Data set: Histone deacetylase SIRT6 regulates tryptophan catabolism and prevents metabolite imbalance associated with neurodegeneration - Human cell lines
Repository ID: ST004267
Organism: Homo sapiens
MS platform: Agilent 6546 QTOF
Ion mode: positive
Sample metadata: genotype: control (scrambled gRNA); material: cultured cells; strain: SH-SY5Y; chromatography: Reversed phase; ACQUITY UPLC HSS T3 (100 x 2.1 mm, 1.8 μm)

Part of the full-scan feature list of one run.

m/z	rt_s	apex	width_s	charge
118.094	66	3.5e4	14	-
85.088	68	3.0e4	9	-
93.602	69	9.4e4	11	-
203.232	69	2.8e4	21	-
102.617	69	2.2e4	13	-
245.233	71	5.9e4	5	1
145.049	71	4.2e4	15	-
145.607	71	2.4e4	13	-
58.065	71	1.9e4	14	-
178.120	71	1.7e4	9	3
154.612	71	1.6e4	13	-
172.180	71	1.6e4	13	-
176.091	71	1.5e4	8	-
194.762	71	1.5e4	8	-
112.112	72	9.2e4	14	1
291.640	72	4.9e4	13	2
109.597	72	3.3e4	11	-
377.676	72	2.8e4	5	2
306.137	72	2.6e4	5	3
85.028	72	2.6e4	11	-
458.702	72	2.3e4	8	2
168.444	72	1.6e4	5	-
355.974	73	3.0e4	9	2
335.461	73	2.6e4	9	2
141.006	74	5.0e4	10	1
190.979	74	4.5e4	8	-
149.952	74	4.0e4	8	-
183.987	74	3.4e4	9	-
354.129	74	3.1e4	8	2
83.036	74	3.0e4	8	-
192.976	74	2.6e4	8	-
139.963	74	2.3e4	8	-
97.969	74	2.2e4	8	-
151.949	74	2.1e4	8	-
91.014	74	1.7e4	8	-
93.504	74	1.6e4	9	-
140.961	74	1.5e4	6	-
194.975	74	1.5e4	9	-
142.961	74	1.5e4	9	-
325.627	74	1.5e4	8	2
153.948	74	1.4e4	8	-
181.988	74	1.4e4	6	-
66.019	76	1.1e5	9	-
82.537	76	1.0e5	9	-
169.045	76	7.1e4	9	-
138.510	76	6.2e4	9	-
62.023	76	6.0e4	9	-
51.985	76	4.4e4	9	-
50.988	76	4.1e4	9	-
67.021	76	4.0e4	9	-
296.964	76	3.7e4	8	1
114.987	76	3.0e4	9	-
170.042	76	3.0e4	9	-
82.518	76	2.8e4	9	-
271.916	76	2.6e4	8	-
115.123	76	2.6e4	9	-
93.011	76	2.6e4	8	-
192.061	76	2.4e4	9	-
95.545	76	2.1e4	8	-
132.998	76	1.8e4	8	-
201.652	76	1.8e4	8	-
79.991	76	1.8e4	9	-
68.016	76	1.6e4	9	-
320.217	76	1.6e4	6	-
146.497	76	1.6e4	8	-
78.994	76	1.5e4	8	-
98.034	76	1.4e4	8	-
128.019	77	1.2e5	9	1
77.993	77	1.0e5	9	-
156.014	77	1.0e5	9	1
103.123	77	7.7e4	8	-
133.059	77	7.1e4	5	-
102.055	77	6.4e4	6	-
200.076	77	5.8e4	5	-
131.022	77	5.7e4	8	-
298.096	77	5.7e4	5	-
399.144	77	5.5e4	6	-
131.521	77	4.6e4	8	-
82.014	77	4.5e4	9	-
132.076	77	4.5e4	9	-
89.107	77	4.4e4	9	-
61.509	77	3.8e4	9	-
70.979	77	3.0e4	8	-
69.983	77	2.9e4	8	-
118.498	77	2.4e4	8	-
97.484	77	2.4e4	8	-
96.011	77	2.2e4	9	-
90.526	77	2.0e4	9	-
63.004	77	1.9e4	8	-
102.535	77	1.7e4	8	-
70.012	77	1.6e4	8	-
185.023	77	1.6e4	8	-
244.946	77	1.6e4	8	-
139.011	77	1.6e4	6	-
117.997	78	1.2e5	8	-
198.940	78	7.7e4	9	-
110.509	78	6.7e4	9	-
280.993	78	6.1e4	8	1
182.962	78	5.4e4	8	-
241.999	78	5.0e4	8	-
